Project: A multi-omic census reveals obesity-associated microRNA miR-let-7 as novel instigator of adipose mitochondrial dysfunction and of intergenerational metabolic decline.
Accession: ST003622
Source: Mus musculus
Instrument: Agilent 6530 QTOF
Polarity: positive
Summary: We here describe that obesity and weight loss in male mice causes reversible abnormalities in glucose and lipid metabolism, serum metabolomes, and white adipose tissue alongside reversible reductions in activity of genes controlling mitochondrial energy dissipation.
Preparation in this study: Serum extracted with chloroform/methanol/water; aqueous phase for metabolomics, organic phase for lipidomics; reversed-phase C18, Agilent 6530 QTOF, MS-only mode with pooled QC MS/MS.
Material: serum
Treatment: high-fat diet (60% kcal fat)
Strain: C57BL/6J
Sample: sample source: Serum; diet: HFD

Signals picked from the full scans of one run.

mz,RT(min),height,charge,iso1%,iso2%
392.035,1.10,1.4e4,1,16,-
449.994,1.11,5.0e3,-,-,-
147.109,1.11,4.6e3,-,-,-
212.103,1.11,4.6e3,-,-,-
64.017,1.11,2.8e4,1,5,-
229.119,1.11,8.4e3,1,15,-
266.075,1.13,2.1e4,1,11,-
244.093,1.13,1.4e4,1,14,-
112.051,1.13,1.0e4,-,-,-
487.179,1.13,8.1e3,1,22,-
509.160,1.13,4.5e3,1,24,-
282.050,1.13,6.6e3,1,14,-
136.060,1.13,5.7e3,-,-,-
142.942,1.13,4.7e3,-,-,-
178.993,1.16,1.2e4,1,6,-
132.987,1.16,1.1e4,-,-,-
200.975,1.16,4.6e3,-,-,-
364.066,1.17,1.1e4,-,-,-
386.047,1.17,8.4e3,-,-,-
160.134,1.17,3.6e5,1,9,-
383.116,1.18,6.6e3,-,-,-
219.097,1.19,5.7e3,-,-,-
118.087,1.21,1.2e6,1,6,1
72.082,1.21,3.1e5,1,5,-
171.074,1.21,1.3e4,1,10,-
149.092,1.21,1.0e4,1,7,-
162.051,1.21,7.5e3,-,-,-
140.068,1.22,1.0e4,1,7,-
130.086,1.22,2.6e4,1,8,-
148.096,1.22,5.2e3,-,-,-
267.060,1.23,5.3e3,-,-,-
134.081,1.24,3.5e4,1,6,-
162.112,1.24,1.4e4,-,-,-
190.994,1.24,8.0e3,-,-,-
156.063,1.25,7.4e4,1,6,1
155.043,1.25,4.1e4,-,-,-
133.061,1.26,2.6e4,-,-,-
115.050,1.26,1.1e4,-,-,-
203.139,1.26,5.7e3,-,-,-
280.140,1.27,3.3e4,1,12,2
302.121,1.27,1.1e4,1,15,-
250.081,1.27,9.4e3,1,12,-
262.129,1.27,8.0e3,-,-,-
455.189,1.27,2.4e4,1,25,6
112.051,1.27,1.9e4,1,6,-
228.098,1.27,7.0e3,-,-,-
211.070,1.29,1.6e4,1,9,3
314.124,1.29,6.8e3,-,-,-
168.066,1.30,1.8e4,-,-,-
150.055,1.30,8.7e3,-,-,-
192.159,1.31,1.4e4,1,10,-
226.104,1.33,5.4e3,1,14,-
407.238,1.33,4.6e3,-,-,-
248.978,1.33,4.6e3,-,-,-
204.124,1.33,9.8e5,1,10,1
381.028,1.33,7.5e3,1,17,-
145.050,1.33,6.0e3,-,-,-
213.000,1.33,5.7e3,-,-,-
169.036,1.34,1.6e5,1,7,-
191.018,1.34,9.4e3,-,-,-
85.029,1.34,5.3e3,-,-,-
308.035,1.35,1.4e4,1,7,-
330.016,1.35,1.3e4,-,-,-
157.011,1.35,7.7e3,-,-,-
123.057,1.35,4.1e4,1,9,-
403.012,1.35,5.7e3,-,-,-
303.032,1.35,4.4e3,-,-,-
556.138,1.37,1.4e4,1,24,13
182.043,1.37,7.7e3,1,9,-
578.119,1.37,4.9e3,-,-,-
278.574,1.37,1.7e4,2,31,-
150.059,1.38,5.2e5,1,6,4
133.032,1.38,5.8e4,1,7,-
104.054,1.38,3.6e4,1,6,6
56.050,1.38,9.5e3,-,-,-
91.039,1.38,7.8e3,-,-,-
104.105,1.38,6.7e3,-,-,-
102.056,1.38,6.2e3,-,-,-
194.023,1.38,5.1e3,-,-,-
137.046,1.38,1.6e5,1,7,-
159.028,1.38,7.6e4,-,-,-
295.066,1.38,3.3e4,1,13,-
286.097,1.38,1.6e4,1,14,-
135.005,1.38,1.5e4,-,-,-
113.021,1.38,1.1e4,-,-,-
205.030,1.38,9.0e3,1,15,-
184.058,1.39,2.4e4,-,-,-
162.075,1.39,1.4e4,-,-,-
116.071,1.40,1.3e4,1,8,-
162.110,1.40,6.9e3,-,-,-
144.066,1.40,6.9e3,-,-,-
236.999,1.40,2.1e4,1,7,-
132.077,1.40,1.2e4,-,-,-
451.007,1.40,4.9e3,-,-,-
229.155,1.41,6.8e4,1,13,2
106.086,1.41,1.3e4,-,-,-
438.982,1.41,1.0e4,1,23,15
437.974,1.41,4.8e3,-,-,-
643.033,1.41,4.5e3,1,24,-
215.017,1.42,3.7e5,1,7,2
210.061,1.42,2.7e4,1,9,-
230.991,1.42,2.3e4,1,7,9
129.018,1.42,1.9e4,-,-,-
409.020,1.42,1.8e4,1,14,-
314.087,1.42,1.7e4,1,16,-
175.023,1.42,1.5e4,-,-,-
429.025,1.42,1.4e4,1,16,-
224.149,1.42,1.3e4,-,-,-
438.979,1.42,1.0e4,1,23,15
193.034,1.42,8.7e3,-,-,-
407.040,1.42,8.3e3,1,22,-
147.028,1.42,8.1e3,-,-,-
469.105,1.42,5.5e3,1,25,12
139.003,1.42,5.0e3,-,-,-
615.036,1.42,4.6e3,1,25,-
312.112,1.42,3.1e4,1,13,-
287.981,1.42,7.0e3,1,15,-
274.093,1.42,6.5e3,-,-,-
294.102,1.42,5.7e3,-,-,-
193.117,1.43,4.8e3,-,-,-
290.135,1.44,9.3e3,-,-,-
129.052,1.45,9.7e3,-,-,-
203.053,1.45,9.6e3,-,-,-
135.003,1.45,7.7e3,-,-,-
218.139,1.46,6.8e3,-,-,-
385.129,1.47,4.5e3,1,21,-
248.150,1.48,3.3e4,1,13,-
635.141,1.48,3.8e4,1,27,21
613.160,1.49,3.4e5,1,25,14
307.085,1.49,3.2e5,2,27,-
484.117,1.49,8.9e3,1,24,13
651.110,1.49,5.3e3,1,34,22
204.127,1.49,3.6e4,-,-,-
667.078,1.49,6.9e3,-,-,-
126.066,1.49,4.6e3,-,-,-
262.129,1.50,1.2e4,-,-,-
202.119,1.50,9.5e3,-,-,-
153.041,1.51,6.7e4,1,8,2
84.045,1.51,8.3e3,-,-,-
130.050,1.51,2.5e5,1,6,-
259.093,1.51,2.1e4,1,13,-
152.032,1.51,1.3e4,-,-,-
263.125,1.51,5.2e3,-,-,-
175.022,1.51,4.6e3,-,-,-
154.048,1.57,9.4e3,-,-,-
114.064,1.57,5.3e3,-,-,-
388.110,1.58,7.9e3,2,36,-
132.072,1.58,5.8e3,-,-,-
140.068,1.60,5.6e3,-,-,-
113.035,1.60,4.8e4,-,-,-
245.077,1.60,2.3e4,1,11,-
267.059,1.60,9.9e3,-,-,-
87.044,1.62,1.0e4,1,7,-
212.054,1.62,5.4e3,1,10,-
190.072,1.62,5.4e3,-,-,-
248.150,1.63,6.9e4,1,12,2
344.134,1.63,7.7e3,1,19,-
204.132,1.65,3.5e4,1,9,-
361.137,1.65,4.5e3,1,22,-
339.156,1.66,1.3e5,1,17,3
261.144,1.67,1.0e4,1,15,-
182.082,1.69,8.0e5,1,10,1
165.055,1.69,9.3e4,1,11,1
136.076,1.69,7.6e4,1,11,-
123.045,1.69,2.1e4,1,8,-
204.063,1.69,1.0e4,-,-,-
119.050,1.69,8.3e3,-,-,-
147.043,1.69,6.6e3,-,-,-
280.092,1.70,4.5e3,-,-,-
248.150,1.72,2.0e4,1,14,-
158.003,1.75,4.8e3,-,-,-
189.074,1.76,5.5e3,-,-,-
141.959,1.77,8.2e3,-,-,-
100.076,1.77,6.7e3,-,-,-
132.102,1.81,1.5e6,1,7,1
86.097,1.81,3.2e5,1,6,-
162.998,1.82,9.5e3,-,-,-
101.024,1.82,2.9e4,1,6,-
213.980,1.82,1.4e4,-,-,-
322.106,1.82,7.3e3,-,-,-
261.019,1.82,6.9e3,-,-,-
275.008,1.82,6.4e3,1,10,-
279.030,1.83,8.7e3,1,14,18
379.045,1.83,4.6e3,1,13,-
322.109,1.83,6.9e3,-,-,-
339.155,1.86,9.2e4,1,18,3
147.077,1.86,7.4e3,1,11,-
169.058,1.87,7.1e3,-,-,-
100.076,1.87,6.3e3,-,-,-
294.155,1.87,3.0e4,1,14,4
276.144,1.88,6.6e3,-,-,-
154.048,1.88,4.8e3,-,-,-
136.062,1.89,2.8e4,1,9,-
268.105,1.90,3.2e5,1,12,2
290.086,1.90,6.1e3,-,-,-
87.045,1.91,1.5e4,1,5,-
337.108,1.91,6.6e3,1,19,-
127.037,1.91,4.6e3,-,-,-
233.061,1.92,1.0e4,1,11,-
149.018,1.92,9.1e3,-,-,-
200.000,1.92,4.5e3,-,-,-
132.102,1.97,2.0e6,1,7,1
86.097,1.97,3.8e5,1,6,-
154.084,1.97,4.6e3,-,-,-
316.137,2.04,4.8e3,1,16,-
294.155,2.04,3.2e4,1,14,-
276.144,2.05,7.7e3,1,18,-
297.071,2.09,2.0e4,1,11,-
319.053,2.09,8.4e3,-,-,-
252.145,2.09,4.6e3,-,-,-
275.090,2.09,1.8e4,-,-,-
175.048,2.12,3.3e4,1,9,-
153.065,2.12,1.8e4,1,11,-
284.100,2.12,1.8e4,1,13,-
152.057,2.12,8.5e3,-,-,-
137.046,2.15,6.1e4,1,7,-
269.089,2.15,3.0e4,1,12,2
291.070,2.15,2.9e4,1,14,-
559.150,2.15,1.5e4,1,24,7
307.045,2.15,6.5e3,1,16,15
106.086,2.22,6.0e3,-,-,-
153.066,2.23,1.5e4,1,10,-
218.139,2.27,1.0e5,1,12,2
222.080,2.27,8.5e3,1,13,-
229.155,2.32,4.8e3,-,-,-
348.177,2.33,1.1e5,1,16,3
370.158,2.33,4.8e3,1,18,-
922.010,2.40,4.8e4,1,20,3
189.104,2.44,8.0e3,1,16,-
294.017,2.51,8.3e3,1,10,-
268.175,2.52,6.7e3,1,18,-
187.058,2.54,2.3e4,1,8,-
165.076,2.55,1.0e4,1,9,-
182.102,2.55,8.6e3,1,13,-
151.097,2.56,6.1e4,1,8,-
168.123,2.56,2.0e4,1,10,-
89.060,2.56,5.6e3,-,-,-
173.079,2.57,1.2e5,1,7,1
189.053,2.57,7.3e3,1,7,-
262.165,2.58,6.4e3,1,17,-
102.013,2.63,4.4e3,-,-,-
125.986,2.70,4.4e3,-,-,-
114.066,2.71,5.0e3,-,-,-
415.119,2.71,7.1e3,1,23,51
160.076,2.72,1.8e5,1,10,1
177.103,2.72,1.6e5,1,11,1
353.198,2.72,1.1e4,1,24,5
118.086,2.74,7.6e3,-,-,-
339.155,2.92,7.5e3,-,-,-
122.094,2.95,6.0e3,1,17,-
153.041,3.03,5.1e3,-,-,-
285.083,3.03,7.7e3,1,16,-
141.958,3.05,1.5e4,-,-,-
106.086,3.09,4.8e3,-,-,-
189.103,3.13,1.1e4,1,17,-
121.051,3.20,1.4e5,-,-,-
182.985,3.20,8.4e3,1,10,-
143.037,3.20,7.7e3,-,-,-
247.129,3.29,2.0e4,1,16,-
320.097,3.36,4.9e3,1,18,-
209.092,3.36,8.1e3,-,-,-
279.101,3.41,1.2e4,1,17,7
89.507,3.42,6.4e3,-,-,-
233.100,3.43,4.5e3,1,12,-
158.003,3.46,8.2e3,-,-,-
505.224,3.46,5.8e3,1,27,-
166.087,3.50,1.6e6,1,10,1
120.081,3.50,3.3e5,-,-,-
121.080,3.50,4.3e4,-,-,-
103.054,3.50,2.4e4,1,8,-
107.049,3.50,9.4e3,1,9,-
149.060,3.50,9.4e3,1,12,-
77.039,3.50,9.2e3,1,7,-
188.069,3.50,4.9e3,-,-,-
131.049,3.50,1.4e4,1,13,-
406.712,3.57,9.2e4,2,44,-
812.414,3.57,2.1e4,1,42,13
397.706,3.57,4.5e3,2,42,-
319.116,3.58,6.7e4,1,11,-
341.097,3.58,4.0e4,1,11,-
363.079,3.58,2.0e4,-,-,-
146.081,3.58,1.9e4,-,-,-
76.040,3.58,7.3e3,-,-,-
357.069,3.58,5.4e3,1,18,-
127.050,3.58,1.1e4,-,-,-
328.139,3.59,8.5e3,1,19,-
333.095,3.61,4.5e3,-,-,-
296.171,3.61,7.2e3,1,10,-
318.154,3.61,4.4e3,-,-,-
308.033,3.62,6.4e4,1,7,2
330.015,3.62,1.5e4,1,8,-
198.074,3.62,5.8e3,-,-,-
140.068,3.64,4.7e3,-,-,-
290.160,3.66,9.7e3,-,-,-
178.123,3.66,5.1e3,-,-,-
312.199,3.67,5.8e3,1,20,-
231.084,3.67,1.2e4,1,14,-
311.124,3.69,2.3e4,1,18,-
182.080,3.70,4.7e3,-,-,-
201.074,3.71,5.4e3,-,-,-
302.121,3.75,1.8e4,1,13,-
384.115,3.75,1.4e4,-,-,-
191.082,3.75,1.0e4,1,12,-
217.105,3.77,3.6e5,1,9,1
195.123,3.77,2.5e5,1,9,1
212.150,3.77,2.6e4,1,10,2
233.080,3.77,1.3e4,1,11,-
221.121,3.78,7.0e3,1,21,-
220.118,3.78,6.1e4,1,9,2
242.100,3.78,8.7e3,-,-,-
209.102,3.79,7.0e4,1,10,2
226.129,3.79,1.4e4,-,-,-
231.084,3.79,1.2e5,1,9,-
461.161,3.79,8.9e3,1,21,-
483.143,3.79,7.1e3,1,24,-
247.058,3.79,5.6e3,-,-,-
363.142,3.80,6.7e4,1,14,-
385.123,3.80,2.9e4,1,14,-
253.066,3.80,1.6e4,-,-,-
407.106,3.81,7.8e3,-,-,-
520.275,3.82,1.3e5,2,57,-
1039.541,3.82,1.3e4,1,60,20
547.234,3.82,4.4e3,2,57,-
531.265,3.83,8.0e3,2,55,-
232.154,3.83,6.2e4,1,12,2
377.121,3.83,4.7e3,-,-,-
248.096,3.84,6.7e3,1,10,-
279.135,3.85,4.8e3,-,-,-
368.094,3.87,6.9e3,1,17,-
232.155,3.89,2.2e5,1,12,2
122.055,3.90,1.2e4,-,-,-
100.076,3.91,8.4e4,-,-,-
521.224,3.93,6.5e3,2,56,-
140.068,3.93,5.0e3,1,11,-
407.168,3.93,7.1e4,1,15,3
429.150,3.93,3.7e4,1,15,4
451.133,3.93,7.0e3,1,19,-
101.079,3.94,5.1e3,-,-,-
346.148,3.95,1.3e4,1,16,-
324.166,3.95,4.6e3,-,-,-
275.111,3.95,1.0e4,1,15,-
618.308,3.95,5.5e3,1,28,-
288.192,3.95,5.3e3,-,-,-
367.150,3.96,1.7e4,1,20,4
187.088,3.96,1.2e4,1,16,-
304.175,3.96,4.5e3,-,-,-
261.133,3.98,3.9e5,1,11,2
239.150,3.98,3.0e5,1,11,2
256.177,3.98,1.4e5,1,11,2
277.106,3.98,2.4e4,1,11,-
133.087,3.98,4.5e3,-,-,-
245.099,4.00,6.6e3,-,-,-
253.129,4.01,6.1e4,1,11,2
270.155,4.01,5.6e4,1,12,-
275.111,4.01,2.1e5,1,12,-
297.093,4.01,9.9e3,-,-,-
527.590,4.01,8.5e3,3,87,-
549.213,4.01,7.6e3,-,-,-
291.084,4.02,2.3e4,1,11,9
790.883,4.02,7.1e3,2,76,-
653.634,4.02,6.2e3,3,100,-
409.187,4.02,3.0e4,1,24,5
144.080,4.02,1.3e4,1,14,-
457.218,4.02,1.0e4,1,27,-
130.065,4.02,9.4e3,-,-,-
227.080,4.02,8.9e3,1,19,-
495.158,4.02,8.6e3,1,22,-
243.054,4.02,8.4e3,-,-,-
118.069,4.02,8.2e3,-,-,-
979.944,4.02,7.3e3,2,105,-
170.060,4.02,4.7e3,-,-,-
205.098,4.03,1.4e6,1,13,1
188.071,4.03,5.1e5,1,12,1
451.194,4.03,5.0e4,1,18,5
146.060,4.03,2.4e4,1,12,-
159.091,4.03,2.0e4,-,-,-
132.082,4.03,1.6e4,-,-,-
143.072,4.03,8.8e3,-,-,-
489.149,4.03,7.5e3,1,25,-
142.065,4.03,4.4e3,-,-,-
473.176,4.04,7.0e4,1,19,5
898.920,4.04,1.9e5,2,97,-
925.880,4.04,6.8e3,2,84,-
599.616,4.05,2.0e5,3,93,-
909.909,4.05,1.3e4,2,89,-
289.090,4.05,6.9e3,-,-,-
617.588,4.06,5.1e3,3,88,-
487.156,4.06,4.3e3,1,23,-
457.759,4.07,1.1e4,2,58,-
914.505,4.07,6.8e3,1,48,18
465.176,4.07,4.3e3,1,23,-
565.933,4.07,1.2e4,3,91,-
848.393,4.07,6.3e3,2,91,-
261.145,4.08,8.6e4,1,13,3
390.172,4.08,5.7e3,-,-,-
344.212,4.09,5.7e3,2,36,-
118.086,4.09,4.3e3,-,-,-
687.413,4.09,4.6e3,1,39,-
849.344,4.10,1.9e4,2,85,-
889.321,4.10,1.3e4,2,86,-
